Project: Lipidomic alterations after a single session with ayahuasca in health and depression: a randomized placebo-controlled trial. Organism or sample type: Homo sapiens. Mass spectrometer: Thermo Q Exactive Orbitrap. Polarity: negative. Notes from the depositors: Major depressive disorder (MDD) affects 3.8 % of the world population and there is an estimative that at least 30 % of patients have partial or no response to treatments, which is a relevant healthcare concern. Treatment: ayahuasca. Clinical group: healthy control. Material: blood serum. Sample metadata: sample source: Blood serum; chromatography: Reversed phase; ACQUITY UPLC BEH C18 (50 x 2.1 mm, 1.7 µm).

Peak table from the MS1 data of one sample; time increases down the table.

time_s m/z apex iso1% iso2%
42 147.9630 7.7e4 - -
42 396.8765 6.6e4 - -
43 276.9429 1.2e5 - -
43 470.6686 8.0e4 - -
43 142.9098 1.1e5 - -
44 212.0022 3.0e5 - -
44 357.0076 2.1e5 - -
44 245.0486 1.5e5 - -
44 259.0824 1.1e5 - -
44 141.0623 8.9e4 - -
44 525.0708 8.7e4 - -
45 582.8250 4.1e5 - -
45 167.8365 3.9e5 - -
45 192.9585 3.9e5 - -
45 173.0090 3.4e5 - -
45 383.1533 3.3e5 - -
45 202.9970 2.5e5 - -
45 133.0142 2.5e5 - -
45 292.8178 2.5e5 - -
45 254.9818 2.5e5 - -
45 258.9163 2.4e5 - -
45 171.8314 2.0e5 - -
45 259.1187 1.8e5 - -
45 135.8947 1.8e5 - -
45 140.9863 1.6e5 - -
45 297.1708 1.6e5 - -
45 204.9812 1.6e5 - -
45 133.9917 1.4e5 - -
45 245.0664 1.4e5 - -
45 177.0403 1.3e5 - -
45 443.2428 1.3e5 - -
45 253.9778 1.1e5 - -
45 225.1131 1.1e5 - -
45 329.1520 1.1e5 - -
45 659.3759 1.1e5 - -
45 287.1500 1.1e5 - -
45 444.6739 9.6e4 - -
45 275.1502 8.4e4 - -
45 371.1702 8.0e4 - -
45 317.1241 7.9e4 - -
